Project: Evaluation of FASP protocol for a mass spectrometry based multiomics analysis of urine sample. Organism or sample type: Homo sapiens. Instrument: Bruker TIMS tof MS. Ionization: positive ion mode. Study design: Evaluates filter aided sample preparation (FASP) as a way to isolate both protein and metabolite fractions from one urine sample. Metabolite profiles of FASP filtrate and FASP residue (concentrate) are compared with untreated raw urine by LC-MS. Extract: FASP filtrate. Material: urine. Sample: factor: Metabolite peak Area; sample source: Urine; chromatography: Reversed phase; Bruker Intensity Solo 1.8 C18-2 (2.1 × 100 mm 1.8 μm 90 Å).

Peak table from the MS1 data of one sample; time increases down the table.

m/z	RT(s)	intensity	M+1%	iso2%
491.221	473	2.1e3	-	-
201.109	473	2.0e3	-	-
388.156	473	1.9e3	-	-
167.068	473	1.8e3	-	-
83.084	473	6.8e3	-	-
494.196	473	4.0e3	-	-
329.155	473	3.7e3	-	-
387.158	473	3.2e3	-	-
399.121	473	2.9e3	-	-
393.110	473	2.3e3	-	-
55.053	474	7.0e3	-	-
193.119	474	2.0e3	-	-
250.177	474	1.8e3	-	-
237.182	475	4.5e3	26	-
202.141	475	2.7e3	-	-
257.077	475	2.1e3	-	-
195.099	475	2.0e3	-	-
223.093	475	7.5e3	-	-
509.232	475	4.7e3	-	-
385.142	475	3.5e3	30	-
121.026	475	2.7e3	-	-
259.141	475	2.3e3	-	-
466.258	475	2.0e3	-	-
277.150	476	2.8e3	-	-
472.217	476	1.7e3	-	-
270.149	476	3.2e3	-	-
315.191	476	3.2e3	-	-
268.138	476	3.0e3	-	-
304.157	476	2.2e3	-	-
301.115	476	1.8e3	-	-
196.058	476	1.8e3	-	-
271.150	477	2.5e3	-	-
428.150	477	2.0e3	-	-
471.213	478	5.0e3	-	-
399.161	478	3.4e3	28	-
452.240	478	3.3e3	33	-
100.074	478	3.3e3	-	-
263.087	478	1.9e3	-	-
267.119	478	6.8e3	-	-
85.027	478	5.2e3	-	-
537.153	478	5.0e3	28	-
60.080	478	4.3e3	-	-
502.279	478	4.0e3	31	-
483.141	478	2.4e3	37	-
432.305	478	1.8e3	-	-
286.675	479	7.8e3	-	-
265.140	479	3.3e3	-	-
559.134	479	2.7e3	-	-
107.048	479	2.3e3	-	-
479.185	479	8.5e3	-	-
303.155	479	8.2e3	-	-
501.166	479	4.9e3	36	-
291.127	479	3.4e3	20	-
569.172	479	3.1e3	-	-
247.130	479	2.6e3	-	-
453.180	479	2.2e3	38	-
416.295	479	1.8e3	-	-
219.099	480	6.2e3	-	-
473.225	480	4.5e3	27	-
273.164	480	3.9e3	19	-
237.109	480	3.9e3	19	-
252.120	480	2.3e3	-	-
123.078	480	2.3e3	-	-
311.138	480	2.0e3	-	-
559.171	480	1.8e3	-	-
485.252	480	1.9e3	39	-
309.222	481	3.1e3	-	-
345.201	481	2.9e3	-	-
395.128	481	2.5e3	-	-
311.134	482	3.1e3	-	-
170.058	482	1.9e3	-	-
287.143	483	6.7e3	16	-
245.089	483	2.7e3	-	-
379.097	483	2.6e3	27	-
153.089	483	2.4e3	-	-
203.068	483	2.3e3	-	-
327.100	483	2.0e3	-	-
389.212	483	1.7e3	36	-
262.234	483	6.7e3	14	-
329.118	483	4.7e3	-	-
347.180	483	3.6e3	27	-
351.100	483	3.4e3	21	-
177.161	483	2.0e3	-	-
357.111	483	1.8e3	-	-
407.162	484	2.2e3	-	-
262.104	484	2.2e3	-	-
449.102	484	6.7e3	29	-
191.140	484	4.2e3	-	-
209.151	484	3.1e3	17	-
257.146	484	2.7e3	-	-
278.101	484	2.0e3	-	-
279.128	484	1.9e3	-	-
411.193	484	1.8e3	-	-
300.083	484	1.8e3	-	-
385.180	485	5.2e3	25	-
350.155	485	3.5e3	-	-
271.023	485	1.9e3	-	-
412.184	486	3.1e3	30	-
289.034	486	9.1e3	15	-
372.233	486	5.1e3	-	-
229.013	486	3.7e3	-	-
254.135	486	2.9e3	25	-
192.099	486	2.5e3	-	-
306.166	486	2.3e3	-	-
260.090	486	2.2e3	-	-
238.104	486	2.2e3	-	-
231.098	486	2.1e3	-	-
253.150	486	1.8e3	-	-
231.060	487	2.7e3	-	-
311.015	487	2.5e3	-	-
293.098	487	2.4e3	-	-
424.184	487	1.8e3	-	-
447.191	487	2.6e3	-	-
90.054	487	1.8e3	-	-
523.247	488	4.7e3	37	-
153.125	488	3.5e3	19	-
455.148	488	3.1e3	26	-
234.203	488	2.9e3	-	-
46.065	488	2.6e3	-	-
426.200	488	1.9e3	-	-
44.049	488	1.8e3	-	-
147.074	488	7.3e3	-	-
293.142	488	6.6e3	17	-
129.064	488	6.4e3	-	-
130.048	488	5.8e3	-	-
273.072	488	4.1e3	-	-
305.182	488	3.2e3	25	-
432.342	488	2.1e3	30	-
297.086	489	2.6e3	-	-
473.193	489	2.4e3	37	-
461.158	489	2.0e3	-	-
306.260	489	1.9e3	-	-
483.141	490	8.0e3	26	-
285.129	490	7.4e3	16	-
387.157	490	5.0e3	21	-
358.254	490	3.7e3	25	-
46.065	490	2.6e3	-	-
369.147	490	5.9e3	-	-
475.241	490	5.0e3	36	-
268.132	490	3.7e3	-	-
207.099	490	3.7e3	-	-
229.140	490	3.5e3	-	-
329.155	490	2.7e3	25	-
249.109	491	4.8e3	-	-
381.113	491	3.2e3	-	-
91.053	491	2.7e3	-	-
69.032	491	2.4e3	-	-
407.128	491	2.3e3	-	-
407.090	491	2.1e3	-	-
235.054	491	2.1e3	-	-
413.210	491	2.0e3	-	-
266.099	491	9.6e3	17	-
385.108	491	5.3e3	19	-
193.083	491	4.8e3	-	-
281.143	491	4.7e3	19	-
163.073	491	3.6e3	-	-
240.139	491	3.2e3	-	-
450.224	491	3.1e3	-	-
151.073	491	3.1e3	-	-
242.135	491	2.9e3	-	-
115.037	491	2.1e3	-	-
233.088	491	1.9e3	-	-
349.085	492	6.0e3	-	-
209.078	492	5.7e3	-	-
162.089	492	4.2e3	-	-
197.126	492	2.4e3	-	-
391.095	492	2.2e3	-	-
513.130	492	9.2e3	32	9
221.125	492	2.3e3	-	-
189.145	492	2.2e3	-	-
422.222	492	2.0e3	36	-
205.083	493	6.2e3	-	-
134.094	493	5.3e3	-	-
171.136	493	4.1e3	17	-
337.085	494	2.2e3	-	-
444.180	494	2.0e3	32	-
504.201	494	6.8e3	-	-
425.138	494	5.3e3	31	-
308.148	494	4.2e3	-	-
505.234	494	1.8e3	-	-
395.128	494	1.8e3	-	-
379.096	494	1.8e3	-	-
509.156	495	8.4e3	25	10
213.157	495	5.9e3	16	-
303.191	495	4.5e3	-	-
294.137	495	3.9e3	-	-
443.149	495	3.8e3	31	-
257.186	495	2.7e3	-	-
183.099	495	2.4e3	-	-
359.127	495	1.9e3	-	-
457.129	495	1.9e3	42	-
385.141	496	3.6e3	-	-
221.077	496	2.9e3	-	-
345.113	496	2.8e3	-	-
181.120	496	2.0e3	-	-
351.245	496	5.2e3	43	-
331.249	496	3.6e3	52	-
349.196	496	3.5e3	-	-
322.197	496	3.2e3	-	-
181.083	496	2.9e3	-	-
399.123	496	2.3e3	-	-
346.254	496	2.2e3	31	-
312.148	496	1.8e3	-	-
491.148	497	8.0e3	32	7
276.724	497	6.7e3	29	-
393.142	497	5.9e3	-	-
508.175	497	4.6e3	-	-
223.093	497	2.6e3	-	-
123.042	497	2.4e3	-	-
481.125	497	1.8e3	-	-
478.258	497	3.6e3	-	-
551.179	497	3.0e3	-	-
149.057	497	2.4e3	-	-
505.204	497	1.9e3	-	-
301.114	498	6.0e3	-	-
261.109	498	2.5e3	-	-
187.130	498	1.8e3	-	-
382.109	498	1.7e3	-	-
551.241	498	1.7e3	-	-
361.196	498	5.7e3	32	-
461.222	498	4.2e3	25	-
249.108	498	4.0e3	29	-
360.269	498	2.9e3	33	-
265.103	498	2.7e3	-	-
79.053	498	2.5e3	-	-
302.099	498	2.5e3	-	-
477.256	498	2.4e3	-	-
535.137	498	2.2e3	-	-
81.069	498	2.1e3	-	-
341.134	498	1.9e3	-	-
67.053	498	1.8e3	-	-
83.048	498	1.8e3	-	-
416.347	499	2.3e3	-	-
331.186	499	2.1e3	-	-
253.140	499	2.1e3	-	-
297.217	500	3.0e3	-	-
206.079	500	2.2e3	-	-
342.223	500	1.7e3	-	-
491.257	500	5.8e3	39	-
380.209	500	3.7e3	23	-
255.207	500	2.1e3	-	-
213.146	501	9.3e3	17	-
527.275	501	3.6e3	27	-
449.247	501	3.0e3	-	-
353.154	501	2.5e3	-	-
315.190	501	2.1e3	-	-
539.242	501	1.7e3	-	-
149.130	501	7.8e3	-	-
424.212	501	5.9e3	24	-
310.218	501	5.3e3	-	-
177.125	501	2.5e3	-	-
333.201	501	2.2e3	-	-
150.133	501	1.7e3	-	-
315.227	501	1.7e3	-	-
387.196	502	7.3e3	28	-
211.130	502	2.3e3	-	-
229.140	502	1.9e3	-	-
292.114	502	8.1e3	-	-
241.177	502	6.2e3	-	-
417.206	502	5.3e3	28	-
497.231	502	3.0e3	-	-
239.175	502	2.1e3	-	-
642.340	503	6.5e3	35	-
60.080	503	4.8e3	-	-
361.135	503	4.0e3	-	-
287.196	503	3.8e3	-	-
519.213	503	3.6e3	-	-
85.027	503	3.1e3	-	-
452.241	503	3.1e3	39	-
514.258	503	3.1e3	-	-
271.151	503	2.2e3	-	-
498.228	503	2.0e3	-	-
300.702	504	4.5e3	-	-
457.198	504	4.0e3	29	-
517.127	504	3.1e3	32	-
76.038	504	2.4e3	-	-
332.184	504	2.4e3	-	-
139.110	504	2.3e3	-	-
409.144	504	1.9e3	-	-
233.116	504	3.6e3	-	-
135.042	504	1.9e3	-	-
69.069	504	1.9e3	-	-
235.166	504	1.8e3	-	-
509.231	505	2.1e3	-	-
362.249	505	2.0e3	-	-
444.305	505	5.9e3	31	-
223.166	505	5.0e3	-	-
271.202	505	4.2e3	19	-
374.248	505	1.8e3	-	-
468.198	506	6.8e3	31	-
326.228	506	3.0e3	29	-
237.182	506	2.7e3	-	-
342.259	506	2.1e3	-	-
229.013	506	2.0e3	-	-
450.170	506	1.9e3	41	-
253.191	506	1.7e3	-	-
347.165	506	6.2e3	24	-
363.212	506	6.2e3	30	-
285.181	506	6.0e3	24	-
321.201	506	5.1e3	31	-
153.125	506	3.4e3	-	-
593.325	506	3.3e3	38	-
557.263	506	2.8e3	34	-
135.115	506	2.6e3	-	-
318.206	506	2.3e3	21	-
243.156	506	1.7e3	-	-
257.186	507	4.9e3	22	-
213.088	507	2.4e3	-	-
369.147	508	7.3e3	21	-
311.144	508	7.1e3	-	-
591.310	508	2.0e3	36	-
303.130	508	4.4e3	-	-
263.088	508	3.4e3	22	-
383.092	508	3.2e3	-	-
261.127	508	2.0e3	-	-
62.014	509	4.1e3	-	-
304.114	509	2.6e3	-	-
227.067	509	1.9e3	-	-
142.063	509	5.2e3	-	-
409.178	509	2.9e3	28	-
787.354	509	2.9e3	60	20
525.263	509	2.2e3	39	-
430.325	509	2.1e3	-	-
349.232	510	6.3e3	28	-
61.006	510	4.5e3	-	-
63.022	510	3.9e3	-	-
479.221	510	3.0e3	-	-
209.151	510	2.0e3	-	-
255.138	510	1.9e3	-	-
129.064	511	8.0e3	-	-
189.088	511	4.2e3	-	-
344.239	511	3.4e3	-	-
565.255	511	2.4e3	-	-
221.151	511	2.4e3	-	-
414.225	511	2.3e3	-	-
367.097	511	2.1e3	32	-
321.090	512	4.6e3	21	-
238.112	512	3.1e3	-	-
507.252	512	2.4e3	-	-
173.054	512	1.8e3	-	-
354.223	512	5.1e3	25	-
356.238	512	4.5e3	23	-
370.253	512	3.8e3	21	-
490.258	513	3.4e3	35	-
795.250	513	3.4e3	-	-
89.038	513	3.2e3	-	-
147.074	513	9.4e3	11	-
101.070	513	3.9e3	-	-
84.043	513	3.5e3	-	-
142.120	513	2.1e3	-	-
541.258	513	1.8e3	38	-
407.159	514	8.1e3	-	-
125.094	514	5.1e3	12	-
402.279	514	3.2e3	26	-
560.319	514	2.4e3	38	-
253.150	515	4.7e3	-	-
317.207	515	1.9e3	-	-
251.125	515	7.5e3	29	-
573.150	515	6.3e3	30	13
103.053	515	4.9e3	-	-
201.088	515	2.5e3	-	-
130.063	516	9.1e3	-	-
172.073	516	6.6e3	15	-
565.275	516	5.7e3	38	-
459.203	516	4.6e3	28	-
85.027	516	3.8e3	-	-
50.014	516	3.5e3	-	-
269.086	516	3.3e3	-	-
211.091	516	2.7e3	-	-
310.694	516	2.6e3	-	-
408.161	516	2.5e3	-	-
333.241	516	1.8e3	-	-
453.337	516	8.7e3	41	-
463.151	516	7.8e3	-	-
507.215	516	5.0e3	36	-
151.073	516	3.7e3	-	-
132.051	516	2.4e3	-	-
474.167	516	2.3e3	-	-
255.156	516	1.9e3	-	-
455.183	516	1.9e3	-	-
299.196	517	1.9e3	-	-
332.238	517	7.3e3	-	-
342.223	517	4.2e3	23	-
77.038	517	2.8e3	-	-
501.223	517	2.2e3	35	-
235.130	518	3.9e3	-	-
511.247	518	2.3e3	-	-
475.262	518	2.2e3	-	-
297.163	519	1.7e3	-	-
228.060	519	8.4e3	15	-
501.201	519	6.3e3	-	-
265.140	519	4.9e3	-	-
247.130	519	4.8e3	19	-
53.038	519	4.8e3	-	-
646.241	519	4.3e3	-	-
51.022	519	3.7e3	-	-
302.219	519	3.0e3	-	-
241.140	519	2.6e3	-	-
464.154	519	2.5e3	-	-
249.181	519	1.9e3	-	-
